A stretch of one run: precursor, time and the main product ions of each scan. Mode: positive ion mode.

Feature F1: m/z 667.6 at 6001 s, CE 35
strong (>30%): 429.2 593.9 596.8 632.7 649.0 649.7
medium (5-30%): 260.2 266.8 311.2 341.2 355.3 356.9 358.2 359.1 363.3 385.3 388.3 389.2 399.3 410.6 415.2 428.5 452.1 541.6 569.4 580.6 581.4 588.7 601.1 606.1 617.8 621.2 631.6 633.4 635.1 650.6

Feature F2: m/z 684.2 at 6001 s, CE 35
strong (>30%): 341.0 429.0
medium (5-30%): 325.1 355.1 625.6
weak (<5%): 207.0 221.1 223.0 251.0 267.0 281.2 358.7 370.9 401.1 445.0 489.1 634.5 642.6 643.5 650.3 665.5 666.4 667.2

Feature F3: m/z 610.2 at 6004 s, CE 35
strong (>30%): 355.1 356.0
medium (5-30%): 221.1 267.0 268.0 281.1 282.1
weak (<5%): 222.2 251.0 251.9 265.1 285.0 286.0 370.9 371.9 415.0 416.0 490.0 576.9 577.9 592.5 593.5

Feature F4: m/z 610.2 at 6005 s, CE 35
strong (>30%): 355.1 356.0 357.0
medium (5-30%): 221.1 267.0 268.0 269.0 281.0 282.1 283.1 372.9
weak (<5%): 222.1 223.1 249.0 250.9 253.1 265.1 284.9 286.0 286.9 298.7 341.0 370.9 371.9 417.0 490.0 490.9 577.8 578.8 593.5 594.7

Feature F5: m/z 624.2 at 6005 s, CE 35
strong (>30%): 355.0 605.2 606.2
medium (5-30%): 266.9 281.1 289.0 299.0 336.3 345.1 366.1 371.1 372.1 392.4 426.8 427.5 440.4 463.4 475.3 491.5 492.5 493.4 511.5 535.3 549.1 559.5 560.3 563.7 567.2 569.8 575.6 577.3 587.5 588.6 592.3 593.6 606.8

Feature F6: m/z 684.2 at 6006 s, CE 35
strong (>30%): 341.1 429.0
medium (5-30%): 325.1 355.1 358.4 625.5
weak (<5%): 207.1 221.1 251.0 267.0 281.0 295.0 389.4 401.1 445.0 488.9 624.9 642.7 665.5 666.5

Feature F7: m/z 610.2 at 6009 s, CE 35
strong (>30%): 355.1 356.0
medium (5-30%): 221.1 267.1 268.0 281.1 282.0
weak (<5%): 222.1 249.0 250.9 252.0 265.0 284.9 285.9 370.9 371.9 415.0 416.1 490.0 577.2 578.0 592.5 593.6

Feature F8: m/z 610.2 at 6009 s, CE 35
strong (>30%): 355.0 356.0 357.0
medium (5-30%): 221.0 267.0 268.0 268.9 281.0 282.1 283.1
weak (<5%): 222.1 223.1 251.0 253.0 265.1 284.8 286.0 287.0 371.0 371.9 372.9 416.2 417.1 490.0 491.0 537.6 577.8 578.9 593.5 594.7

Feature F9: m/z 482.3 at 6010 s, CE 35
strong (>30%): 341.4 464.2 465.3
medium (5-30%): 421.2 451.1
weak (<5%): 243.7 283.2 285.4 300.2 310.5 368.3 397.5 423.3 436.5 437.3 439.5 440.3

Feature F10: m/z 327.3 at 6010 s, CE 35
strong (>30%): 282.2 310.2
weak (<5%): 228.1 249.1 250.1 292.3 300.3

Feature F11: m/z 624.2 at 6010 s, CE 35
strong (>30%): 373.2 391.1 427.3 607.5
medium (5-30%): 355.0 356.2 389.4 390.1 403.3 409.2 414.0 417.2 426.6 433.1 444.9 551.2 557.2 564.6 568.5 589.2 593.3 606.5
weak (<5%): 222.2 267.0 286.9 297.3 361.0 421.7 435.4 476.4 481.4 493.3 527.5 567.4 575.0 575.9

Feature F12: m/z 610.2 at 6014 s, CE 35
strong (>30%): 355.0
medium (5-30%): 267.0 281.0
weak (<5%): 221.0 251.0 285.0 371.0 415.1 489.1 576.9 592.6

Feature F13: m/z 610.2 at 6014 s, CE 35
strong (>30%): 355.1 356.1 357.0
medium (5-30%): 221.0 267.0 268.0 269.0 281.1 282.1 283.2
weak (<5%): 222.1 223.1 249.0 250.9 252.1 252.9 265.1 284.9 285.9 287.0 298.4 370.9 372.0 372.9 415.1 416.2 417.1 489.9 491.0 519.5 578.0 578.9 593.5 594.6

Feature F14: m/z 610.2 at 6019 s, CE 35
strong (>30%): 355.1
medium (5-30%): 221.0 267.0 281.1
weak (<5%): 251.0 284.9 370.9 415.0 488.9 576.9 592.5

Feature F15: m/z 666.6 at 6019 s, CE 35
strong (>30%): 617.6 635.4 648.3 649.0
medium (5-30%): 272.9 306.1 309.2 311.4 335.3 336.4 354.7 356.2 374.4 375.3 410.3 417.1 443.3 464.0 479.2 491.1 511.6 520.4 524.3 535.3 551.3 553.5 561.3 566.4 575.0 581.2 595.3 610.7 612.9 620.4 630.4 631.4

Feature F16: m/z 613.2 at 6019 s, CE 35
strong (>30%): 355.1 356.0 357.1 358.1
medium (5-30%): 221.1 222.1 267.0 268.0 269.0 270.0 281.0 282.0 283.1 284.1 374.0 579.8
weak (<5%): 223.1 251.0 253.2 264.9 266.0 285.8 287.1 299.0 370.9 371.9 372.9 417.0 418.1 491.3 492.1 538.5 563.6 579.0 594.3 595.5

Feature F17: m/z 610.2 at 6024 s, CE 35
strong (>30%): 355.0
medium (5-30%): 221.0 267.1 281.0 591.4
weak (<5%): 249.0 250.9 285.0 371.0 415.1 577.0 592.5

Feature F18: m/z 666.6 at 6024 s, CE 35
strong (>30%): 648.2
medium (5-30%): 221.7 222.7 248.9 291.2 293.3 311.2 333.3 335.1 336.4 337.3 358.2 400.0 432.3 478.0 550.1 553.5 559.9 560.8 576.3 588.5 589.5 592.2 599.6 603.5 604.3 605.5 609.2 610.4 615.2 617.5 620.5 631.3 634.8 635.6 649.1

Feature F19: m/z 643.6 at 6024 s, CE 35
strong (>30%): 335.4 336.5 625.0 625.6
medium (5-30%): 222.8 243.2 263.2 276.0 282.2 283.3 284.1 337.6 372.0 373.1 391.2 420.3 427.3 445.0 463.1 497.5 513.3 527.4 529.1 535.4 540.1 548.4 549.6 555.5 575.4 583.4 594.2 607.5 609.5 626.5 628.8 641.4

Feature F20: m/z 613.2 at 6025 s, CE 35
strong (>30%): 355.1 356.1 357.1 358.0
medium (5-30%): 221.0 222.2 267.0 268.0 269.0 270.0 281.1 282.1 283.0 374.0 580.0 594.5 595.4
weak (<5%): 223.2 224.1 250.1 251.1 252.0 253.0 266.1 284.0 285.0 289.2 371.2 372.0 373.0 417.2 418.0 490.8 491.9 567.5 579.1

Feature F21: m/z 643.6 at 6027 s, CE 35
strong (>30%): 335.4 336.4 583.1 625.4
medium (5-30%): 195.3 264.7 282.5 308.4 355.3 357.1 382.1 383.4 391.3 409.2 421.2 454.2 490.2 505.9 513.0 523.3 541.5 549.4 558.1 569.3 575.0 585.4 587.2 597.8 598.7 607.5 615.0 626.6 639.5 640.8 641.5 643.4

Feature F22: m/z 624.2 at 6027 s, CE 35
strong (>30%): 355.1 605.6
medium (5-30%): 253.0 259.3 267.0 281.1 300.9 339.2 345.3 371.1 401.3 433.2 462.9 475.2 511.5 535.5 553.3 563.4 564.5 587.2 588.0 592.8 604.9 606.4
weak (<5%): 337.2 372.3 491.3 493.4 505.0 525.3 533.8 560.0 562.3 589.5 590.7 595.1

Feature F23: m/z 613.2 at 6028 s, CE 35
strong (>30%): 355.1 356.0 357.0 358.0
medium (5-30%): 221.1 266.9 267.9 269.0 270.1 282.1 283.1 372.1 373.1 579.9 594.4 595.6
weak (<5%): 222.1 223.1 224.1 251.0 252.1 253.2 281.1 284.1 285.0 287.0 287.9 371.1 374.1 416.4 418.1 491.1 491.9 520.7 576.6 579.2

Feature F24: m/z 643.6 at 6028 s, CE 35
strong (>30%): 281.2 283.1 550.3 576.3 626.6 641.4 643.5
medium (5-30%): 199.1 241.1 305.2 331.0 335.4 336.4 390.8 391.8 404.5 423.3 439.3 456.1 459.0 509.5 521.4 528.8 535.4 537.5 549.4 556.4 558.2 562.4 575.4 584.8 585.7 588.4 616.6
weak (<5%): 494.8 531.3

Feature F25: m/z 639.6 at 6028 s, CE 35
strong (>30%): 389.3 407.0 621.5
medium (5-30%): 369.4 371.3 387.1 406.1 439.4 597.3 607.2 611.4 620.8
weak (<5%): 205.0 218.9 229.1 249.3 287.2 293.0 311.3 319.2 329.4 341.1 373.2 429.5 430.2 467.5 493.4 509.2 537.5 553.3 565.3 572.7 580.3 581.5 593.1 639.3

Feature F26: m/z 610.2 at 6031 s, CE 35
strong (>30%): 355.1 356.0 592.3
medium (5-30%): 221.0 267.0 268.0 281.0 593.4
weak (<5%): 222.1 251.0 265.1 282.1 284.9 370.9 372.0 415.0 416.0 488.9 520.3 521.2 550.4 576.8 577.9

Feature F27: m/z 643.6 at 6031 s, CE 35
strong (>30%): 335.4 625.4
medium (5-30%): 291.3 308.7 309.6 333.5 336.2 359.1 372.0 391.2 392.5 423.2 453.2 458.5 509.3 512.7 523.4 545.3 554.4 565.8 569.4 575.4 584.9 594.2 597.6 598.3 608.6 615.5 626.7 627.5 641.4 642.0 643.7
weak (<5%): 307.8 511.5 607.5

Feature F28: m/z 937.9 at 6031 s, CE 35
strong (>30%): 417.2 431.0
medium (5-30%): 415.3 433.1 449.2 685.5
weak (<5%): 273.2 301.2 311.2 347.1 373.3 429.4 434.8 435.4 447.2 472.2 514.7 524.2 599.3 643.1 653.6 657.2 658.5 659.2 667.2 669.5 677.4 681.4 684.0 691.5 697.6 701.5 807.2 809.5 901.7 919.8

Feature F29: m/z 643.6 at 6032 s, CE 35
strong (>30%): 641.4 643.6
medium (5-30%): 199.0 281.2 283.0 295.5 297.2 335.5 336.4 370.9 373.0 391.2 453.5 535.5 538.3 549.2 550.3 551.4 572.2 575.6 576.4 577.3 585.4 588.6 602.5 616.5 625.8 626.4 627.5
weak (<5%): 227.1 337.2 536.4 569.2 574.6 581.1 587.5

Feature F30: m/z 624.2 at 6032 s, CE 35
strong (>30%): 355.1 605.4 606.4
medium (5-30%): 267.0 271.1 281.2 327.3 328.1 335.3 351.3 371.1 373.4 375.2 388.8 413.3 415.3 493.5 502.6 503.2 511.4 521.8 547.8 549.2 553.3 561.5 563.3 566.3 567.3 575.5 580.5 587.6 588.3 589.5 591.7 592.4 607.2

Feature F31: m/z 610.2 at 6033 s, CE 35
strong (>30%): 355.1 356.1 592.3
medium (5-30%): 221.1 267.0 268.0 281.1 282.1 371.0 593.4
weak (<5%): 222.1 251.0 265.0 284.8 372.0 415.0 416.0 489.0 490.0 519.4 520.3 521.3 522.4 550.3 551.3 574.5 576.9 578.0 582.3

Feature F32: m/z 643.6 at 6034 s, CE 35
strong (>30%): 550.4 641.5 643.5
medium (5-30%): 281.2 295.3 297.1 299.1 309.6 327.3 335.5 336.6 337.4 391.3 459.2 465.2 490.5 495.6 507.5 508.3 509.5 513.2 535.4 560.6 565.5 576.5 590.0 609.0 613.2 626.4 627.3
weak (<5%): 243.1 304.3 317.7 393.2 486.2 599.3

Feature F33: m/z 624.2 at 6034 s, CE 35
strong (>30%): 355.1 605.3 606.4
medium (5-30%): 249.1 266.9 281.1 295.2 311.4 333.2 361.4 367.2 371.2 384.3 388.6 393.5 420.0 523.0 529.4 535.2 553.2 557.5 563.3 580.3 587.0 587.6 592.5 607.2
weak (<5%): 227.0 289.4 346.6 351.5 374.0 493.2 497.7 588.4 593.5

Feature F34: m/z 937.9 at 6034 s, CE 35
strong (>30%): 417.1 431.1
medium (5-30%): 430.2 432.2 433.2 435.0 458.1 505.4 591.4 685.5 815.3 824.0 842.8
weak (<5%): 414.9 428.5 449.0 472.5 536.0 631.5 633.8 659.5 660.9 667.6 669.3 675.5 681.4 683.5 687.7 694.6 725.2 740.7 789.4 793.8 833.2 879.7 904.0

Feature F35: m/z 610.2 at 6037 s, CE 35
strong (>30%): 355.1 356.0 592.3
medium (5-30%): 221.1 267.0 268.0 281.0 282.2 370.9 593.3
weak (<5%): 222.1 249.0 251.0 266.2 284.8 285.9 372.0 415.1 416.0 489.0 490.0 520.3 521.3 550.2 577.1 577.9

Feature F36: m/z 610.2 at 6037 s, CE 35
strong (>30%): 355.1 356.1 357.0
medium (5-30%): 221.0 266.9 268.0 269.0 281.1 282.1 283.1 578.9 593.4 594.4
weak (<5%): 222.1 223.1 249.0 251.0 265.1 284.9 285.9 287.0 371.0 372.0 372.9 403.0 415.0 417.1 491.0 521.3 577.8

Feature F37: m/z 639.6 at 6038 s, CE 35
strong (>30%): 389.3 406.9 597.3 611.5 621.4
medium (5-30%): 343.2 369.3 371.3 590.8 596.2 607.3 620.7
weak (<5%): 200.9 203.0 205.0 219.1 327.1 329.0 333.4 341.1 373.3 387.0 390.0 411.6 489.3 509.2 511.3 513.4 563.4 576.6 579.3 581.2 590.0 593.2 608.3 622.3

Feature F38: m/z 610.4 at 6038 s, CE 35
strong (>30%): 355.0
medium (5-30%): 221.0 267.0 281.0 591.3 592.3
weak (<5%): 251.0 285.0 370.9 415.0 489.0 520.3 576.8 593.3

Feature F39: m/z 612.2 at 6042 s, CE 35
strong (>30%): 355.0 356.0 357.0
medium (5-30%): 221.1 266.9 268.0 269.0 281.1 282.1 283.1 373.0 593.3
weak (<5%): 222.0 223.1 249.1 251.0 252.9 284.9 285.8 287.0 341.1 371.0 372.0 416.0 417.1 491.1 577.9 578.9 594.4

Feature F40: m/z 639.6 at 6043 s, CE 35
strong (>30%): 389.3 406.8 597.3 621.4
medium (5-30%): 369.3 371.3 387.2 565.5 567.1 579.3 581.4 596.5 607.3 611.3
weak (<5%): 188.9 201.0 215.0 229.2 249.2 310.9 356.1 361.0 373.2 401.6 430.1 447.4 495.2 521.5 551.2 568.1 593.3 595.3 598.4 603.4 604.3 612.2

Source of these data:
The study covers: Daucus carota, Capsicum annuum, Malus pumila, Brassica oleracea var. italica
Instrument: LTQ-FT (Thermo Fisher Scientific)
Sample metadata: organism: Brassica rapa var. pekinensis; isolate: KDRI2022_SE62_KP005; tissue: shoot
Data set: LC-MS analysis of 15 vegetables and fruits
